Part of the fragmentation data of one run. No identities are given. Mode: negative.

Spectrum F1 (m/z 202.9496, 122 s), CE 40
# mz | int
59.0139 | 1.00
86.9388 | 0.03
86.9754 | 0.04
102.9336 | 0.04
130.9654 | 0.14
158.9598 | 0.06
159.0331 | 0.04
201.0718 | 0.22

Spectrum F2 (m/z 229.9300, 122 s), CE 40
# mz | int
201.0713 | 0.33
202.0788 | 1.00
203.0871 | 0.81

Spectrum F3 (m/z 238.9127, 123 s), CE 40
# mz | int
59.0139 | 0.74
61.0183 | 0.03
61.9886 | 0.08
116.9286 | 0.35
135.9658 | 0.06
142.9253 | 0.09
179.9567 | 0.03
194.9066 | 0.25
196.9792 | 0.06
201.0282 | 0.03
201.0714 | 0.33
202.0788 | 1.00
202.1032 | 0.04
203.0871 | 0.85
207.0413 | 0.08
223.0283 | 0.11
238.9142 | 0.07

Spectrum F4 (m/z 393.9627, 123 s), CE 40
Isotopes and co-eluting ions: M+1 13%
# mz | int
59.0139 | 0.37
174.9764 | 0.03
174.9920 | 0.14
201.0717 | 0.36
202.0788 | 1.00
203.0479 | 0.04
203.0869 | 0.90
217.0032 | 0.38
239.7413 | 0.04

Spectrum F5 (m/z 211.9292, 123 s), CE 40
# mz | int
59.0140 | 0.22
108.9265 | 0.13
149.9189 | 0.06
152.9159 | 0.15
167.9286 | 0.56
169.9088 | 0.28
185.9404 | 0.30
187.9199 | 0.09
201.0285 | 0.04
201.0717 | 0.36
202.0788 | 1.00
203.0869 | 0.94

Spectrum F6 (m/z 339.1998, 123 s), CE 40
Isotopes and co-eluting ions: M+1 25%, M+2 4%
# mz | int
183.0126 | 0.25
201.0713 | 0.35
202.0788 | 0.91
202.1030 | 0.04
203.0867 | 1.00
339.1996 | 0.70

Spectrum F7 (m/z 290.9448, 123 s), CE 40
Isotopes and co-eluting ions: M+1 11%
# mz | int
116.9285 | 0.25
201.0713 | 0.32
202.0788 | 1.00
202.1028 | 0.03
203.0518 | 0.03
203.0870 | 0.78
231.8816 | 0.11
246.9054 | 0.05

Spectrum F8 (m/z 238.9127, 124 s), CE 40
# mz | int
59.0139 | 0.71
61.9885 | 0.11
116.9286 | 0.39
142.9249 | 0.10
176.8956 | 0.07
194.9063 | 0.31
196.9787 | 0.05
201.0714 | 0.33
202.0788 | 1.00
203.0871 | 0.84
207.0418 | 0.08
220.9028 | 0.05
223.0287 | 0.09
238.9141 | 0.08

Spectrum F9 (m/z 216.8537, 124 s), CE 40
# mz | int
59.0139 | 1.00
116.9287 | 0.04
174.9925 | 0.29
199.8511 | 0.05
201.0710 | 0.05
202.0788 | 0.17
203.0868 | 0.15
216.8532 | 0.03

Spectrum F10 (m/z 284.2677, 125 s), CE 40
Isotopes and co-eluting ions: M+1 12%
# mz | int
66.9145 | 0.04
201.0711 | 0.33
202.0788 | 0.99
203.0869 | 1.00
284.2672 | 0.75

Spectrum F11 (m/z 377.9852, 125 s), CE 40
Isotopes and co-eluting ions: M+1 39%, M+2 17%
# mz | int
59.0139 | 0.43
127.8271 | 0.03
167.1818 | 0.04
201.0259 | 0.41
201.0715 | 0.34
202.0788 | 1.00
203.0866 | 0.95

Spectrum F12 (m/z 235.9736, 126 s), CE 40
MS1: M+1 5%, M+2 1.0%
# mz | int
59.0139 | 1.00
60.0173 | 0.08
116.9286 | 0.06
133.9680 | 0.06
177.9578 | 0.04
194.9814 | 0.05
201.0716 | 0.05
202.0788 | 0.13
203.0867 | 0.12

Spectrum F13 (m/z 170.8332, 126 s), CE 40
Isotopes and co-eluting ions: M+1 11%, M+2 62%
# mz | int
61.9636 | 0.11
66.0101 | 0.23
96.9599 | 0.24
119.0239 | 0.18
129.0052 | 0.12
145.0275 | 0.15
170.8330 | 1.00

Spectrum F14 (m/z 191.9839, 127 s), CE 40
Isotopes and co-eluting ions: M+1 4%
# mz | int
59.0139 | 1.00
114.0563 | 0.18
132.9709 | 0.14
176.9609 | 0.14

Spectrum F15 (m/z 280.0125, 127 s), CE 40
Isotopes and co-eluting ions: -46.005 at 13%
# mz | int
56.9584 | 0.03
83.9391 | 0.06
84.9467 | 0.08
97.9548 | 0.03
98.9624 | 0.19
109.8628 | 0.03
111.9447 | 0.04
116.0511 | 0.06
116.9495 | 0.06
141.9448 | 0.04
142.9527 | 0.11
188.0019 | 0.09
201.0714 | 0.37
202.0788 | 1.00
203.0867 | 0.78
231.9920 | 0.08
234.0062 | 0.10

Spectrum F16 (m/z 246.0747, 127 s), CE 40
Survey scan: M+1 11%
# mz | int
59.0139 | 0.03
72.0090 | 0.16
147.0451 | 0.42
164.0717 | 1.00
201.0719 | 0.19
202.0788 | 0.66
203.0869 | 0.54

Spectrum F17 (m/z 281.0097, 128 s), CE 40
# mz | int
85.9447 | 0.45
99.9602 | 0.09
116.0508 | 0.08
142.9424 | 0.06
143.9505 | 0.10
144.9579 | 0.06
161.9235 | 0.04
188.9490 | 0.04
189.9558 | 0.09
201.0713 | 0.31
202.0788 | 1.00
203.0872 | 0.85
235.0056 | 0.05

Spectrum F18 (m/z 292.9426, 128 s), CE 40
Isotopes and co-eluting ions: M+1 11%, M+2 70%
# mz | int
94.9108 | 0.06
96.9601 | 0.63
119.9059 | 0.30
121.9210 | 0.12
128.8714 | 0.16
147.0451 | 0.03
164.0720 | 0.04
165.9112 | 0.28
201.0716 | 0.29
202.0788 | 1.00
202.1035 | 0.04
203.0871 | 0.77
210.9608 | 0.14
220.1477 | 0.11
221.1545 | 0.22
236.1043 | 0.13
256.9664 | 0.17
274.9767 | 0.24
292.9428 | 0.27

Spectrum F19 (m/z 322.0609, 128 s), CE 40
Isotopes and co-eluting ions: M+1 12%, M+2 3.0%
# mz | int
59.0138 | 0.04
61.9883 | 0.04
72.0090 | 0.13
112.9028 | 0.06
141.9819 | 0.04
147.0452 | 0.33
164.0717 | 0.63
187.9864 | 0.04
201.0714 | 0.32
202.0788 | 1.00
203.0864 | 0.88
322.0611 | 0.41

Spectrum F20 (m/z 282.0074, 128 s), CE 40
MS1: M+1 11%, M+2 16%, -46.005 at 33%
# mz | int
85.9347 | 0.03
100.9580 | 0.10
116.0510 | 0.05
144.9478 | 0.04
201.0713 | 0.34
202.0788 | 1.00
202.1036 | 0.04
203.0867 | 0.89
236.0035 | 0.05

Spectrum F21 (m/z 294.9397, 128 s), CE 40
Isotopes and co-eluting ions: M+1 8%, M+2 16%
# mz | int
98.9560 | 0.03
119.9063 | 0.11
121.9033 | 0.08
121.9215 | 0.05
123.9184 | 0.06
130.8689 | 0.10
147.0459 | 0.03
164.0722 | 0.04
165.9118 | 0.12
167.9087 | 0.12
201.0719 | 0.36
202.0788 | 1.00
203.0870 | 0.90
210.9601 | 0.05
212.9567 | 0.04
256.9668 | 0.08
258.9637 | 0.11
274.9764 | 0.06
276.9744 | 0.05
294.9406 | 0.19

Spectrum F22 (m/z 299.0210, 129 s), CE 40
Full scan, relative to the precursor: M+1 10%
# mz | int
201.0712 | 0.29
202.0788 | 1.00
203.0866 | 0.95
217.0062 | 0.03

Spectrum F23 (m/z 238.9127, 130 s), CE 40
# mz | int
59.0139 | 0.57
116.9286 | 0.43
135.9658 | 0.04
142.9253 | 0.11
176.8957 | 0.08
194.9062 | 0.36
196.9805 | 0.03
201.0714 | 0.31
202.0586 | 0.03
202.0788 | 1.00
203.0869 | 0.87
207.0410 | 0.05
220.9037 | 0.04
223.0298 | 0.11
238.9140 | 0.11

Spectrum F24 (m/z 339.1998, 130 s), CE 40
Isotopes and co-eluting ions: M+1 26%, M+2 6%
# mz | int
175.8622 | 0.05
183.0121 | 0.32
193.8716 | 0.03
201.0716 | 0.30
202.0788 | 1.00
203.0866 | 0.83
339.2000 | 0.86

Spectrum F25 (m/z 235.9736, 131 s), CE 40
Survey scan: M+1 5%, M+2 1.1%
# mz | int
59.0139 | 1.00
60.0173 | 0.08
80.9653 | 0.04
116.9286 | 0.09
133.9681 | 0.05
177.9577 | 0.05
194.9818 | 0.03
201.0718 | 0.06
202.0788 | 0.16
203.0867 | 0.16

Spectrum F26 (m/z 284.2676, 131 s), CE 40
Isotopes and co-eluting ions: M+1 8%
# mz | int
97.9465 | 0.03
201.0710 | 0.31
202.0788 | 1.00
203.0870 | 0.87
284.2681 | 0.53

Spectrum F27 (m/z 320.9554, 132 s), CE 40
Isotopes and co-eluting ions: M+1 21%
# mz | int
59.0139 | 0.04
72.9932 | 0.03
96.9602 | 0.09
99.9268 | 0.03
100.9336 | 0.85
104.9612 | 0.03
115.9212 | 0.06
116.9286 | 0.23
142.9443 | 0.09
197.9269 | 0.03
201.0323 | 0.03
201.0717 | 0.28
202.0788 | 1.00
202.1028 | 0.05
203.0867 | 0.88
248.9717 | 0.05

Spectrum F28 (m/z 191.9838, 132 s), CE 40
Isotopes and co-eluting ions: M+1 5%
# mz | int
59.0139 | 1.00
88.9803 | 0.04
132.9709 | 0.15
176.9610 | 0.12

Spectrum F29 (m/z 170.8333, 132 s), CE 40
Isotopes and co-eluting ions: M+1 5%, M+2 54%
# mz | int
66.0099 | 0.15
84.0617 | 0.05
89.0243 | 0.08
96.9602 | 0.24
145.0280 | 0.07
170.8334 | 1.00

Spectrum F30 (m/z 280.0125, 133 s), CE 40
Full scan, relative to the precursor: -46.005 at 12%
# mz | int
52.0723 | 0.03
83.9391 | 0.04
84.9465 | 0.04
98.9622 | 0.04
188.0014 | 0.03
201.0713 | 0.36
202.0788 | 1.00
203.0867 | 0.88
231.9923 | 0.04
234.0060 | 0.04

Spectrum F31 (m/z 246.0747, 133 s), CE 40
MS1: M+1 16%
# mz | int
59.0141 | 0.05
72.0092 | 0.16
99.9260 | 0.04
147.0451 | 0.34
164.0719 | 0.83
201.0715 | 0.34
202.0788 | 1.00
203.0867 | 0.92

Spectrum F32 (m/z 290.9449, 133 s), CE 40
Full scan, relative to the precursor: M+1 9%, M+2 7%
# mz | int
201.0716 | 0.32
202.0788 | 1.00
203.0868 | 0.80

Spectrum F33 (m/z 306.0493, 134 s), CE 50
# mz | int
59.0141 | 0.05
116.9500 | 0.06
147.0451 | 0.04
148.9400 | 0.03
164.0719 | 0.09
201.0718 | 0.38
202.0390 | 0.10
202.0788 | 0.99
203.0869 | 1.00
246.0287 | 0.03

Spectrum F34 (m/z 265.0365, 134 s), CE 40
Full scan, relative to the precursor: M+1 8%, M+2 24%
# mz | int
59.0138 | 0.76
96.9601 | 0.27
175.2028 | 0.03
201.0713 | 0.29
202.0788 | 1.00
203.0865 | 0.87

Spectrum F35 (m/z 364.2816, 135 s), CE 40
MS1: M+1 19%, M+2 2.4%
# mz | int
130.0875 | 1.00
202.0788 | 0.07
203.0870 | 0.06

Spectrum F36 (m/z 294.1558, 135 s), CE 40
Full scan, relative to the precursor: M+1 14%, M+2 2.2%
# mz | int
59.0141 | 0.05
130.0874 | 0.58
131.0910 | 0.17
201.0712 | 0.31
202.0788 | 1.00
203.0868 | 0.84
221.1514 | 0.03
222.1581 | 0.04

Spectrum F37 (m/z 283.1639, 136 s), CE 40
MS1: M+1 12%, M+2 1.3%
# mz | int
107.0502 | 0.05
113.0245 | 0.03
130.0874 | 1.00
201.0714 | 0.03
202.0788 | 0.09
203.0868 | 0.09
283.1641 | 0.11

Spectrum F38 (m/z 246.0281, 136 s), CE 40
# mz | int
59.0141 | 0.04
65.9386 | 0.03
68.9261 | 0.03
98.9628 | 0.06
116.9493 | 0.21
144.9558 | 0.06
147.0458 | 0.10
164.0723 | 0.22
201.0711 | 0.38
202.0403 | 0.07
202.0788 | 1.00
203.0870 | 0.89

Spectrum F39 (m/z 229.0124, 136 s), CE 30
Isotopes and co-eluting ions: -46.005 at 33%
# mz | int
71.0996 | 0.04
125.9373 | 0.06
130.0877 | 0.05
131.0912 | 0.11
201.0710 | 0.36
202.0788 | 1.00
202.1031 | 0.04
203.0871 | 0.78

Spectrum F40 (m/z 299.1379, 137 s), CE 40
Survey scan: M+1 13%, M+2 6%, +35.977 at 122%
# mz | int
130.0874 | 1.00
201.0720 | 0.08
202.0788 | 0.26
203.0865 | 0.22

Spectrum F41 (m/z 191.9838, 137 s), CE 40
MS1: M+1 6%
# mz | int
59.0139 | 1.00
77.7684 | 0.04
97.7121 | 0.04
106.5636 | 0.04
132.9710 | 0.15
135.2888 | 0.04
176.9607 | 0.09

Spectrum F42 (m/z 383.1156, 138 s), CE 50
# mz | int
201.0714 | 0.33
202.0788 | 1.00
202.1032 | 0.05
203.0503 | 0.05
203.0865 | 0.90

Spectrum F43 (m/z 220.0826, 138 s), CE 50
# mz | int
59.0141 | 0.07
61.9887 | 0.04
89.0436 | 0.03
160.9450 | 0.04
201.0719 | 0.33
202.0788 | 1.00
203.0870 | 0.79
205.1228 | 0.05

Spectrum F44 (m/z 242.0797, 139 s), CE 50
# mz | int
96.9604 | 0.05
201.0712 | 0.38
202.0788 | 1.00
203.0867 | 0.80
225.1499 | 0.06

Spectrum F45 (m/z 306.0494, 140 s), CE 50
# mz | int
59.0141 | 0.10
80.9650 | 0.04
98.9629 | 0.05
116.9496 | 0.14
137.8606 | 0.03
148.9395 | 0.04
201.0714 | 0.30
202.0429 | 0.15
202.0788 | 1.00
203.0870 | 0.92
204.8737 | 0.04
217.2731 | 0.04

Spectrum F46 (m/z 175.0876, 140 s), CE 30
# mz | int
59.0140 | 0.31
73.9293 | 0.09
87.0087 | 0.09
115.0039 | 0.20
115.9556 | 0.16
130.9655 | 0.19
156.9451 | 0.12
175.0868 | 1.00

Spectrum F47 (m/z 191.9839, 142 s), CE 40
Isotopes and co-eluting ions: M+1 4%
# mz | int
59.0138 | 1.00
77.0391 | 0.03
112.0402 | 0.04
132.9709 | 0.13
176.9612 | 0.11

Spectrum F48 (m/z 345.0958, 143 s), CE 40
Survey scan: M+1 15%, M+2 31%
# mz | int
59.0139 | 0.07
62.0615 | 0.04
201.0220 | 0.03
201.0720 | 0.29
202.0788 | 1.00
203.0863 | 0.71
299.3468 | 0.04

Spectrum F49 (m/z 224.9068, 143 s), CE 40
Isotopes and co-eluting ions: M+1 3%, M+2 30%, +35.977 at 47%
# mz | int
125.8747 | 1.00
201.0711 | 0.10
202.0788 | 0.31
203.0865 | 0.29

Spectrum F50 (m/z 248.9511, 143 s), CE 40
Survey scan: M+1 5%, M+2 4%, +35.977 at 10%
# mz | int
53.0030 | 0.03
103.9656 | 0.04
105.9292 | 0.62
149.9191 | 1.00
201.0716 | 0.28
202.0565 | 0.06
202.0788 | 0.89
203.0869 | 0.72
205.1598 | 0.11
243.7917 | 0.03

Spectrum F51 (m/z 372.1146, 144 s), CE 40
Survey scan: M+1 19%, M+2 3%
# mz | int
59.0139 | 0.07
61.9795 | 0.04
61.9885 | 0.11
71.9938 | 0.03
201.0714 | 0.35
202.0788 | 1.00
203.0868 | 0.93

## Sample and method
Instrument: Thermo Orbitrap Exploris 120
Run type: pooled QC
Run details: chromatography: HILIC; Premier ZHILIC column (2.1 × 100 mm, 1.7 μm); material: Colon
Project: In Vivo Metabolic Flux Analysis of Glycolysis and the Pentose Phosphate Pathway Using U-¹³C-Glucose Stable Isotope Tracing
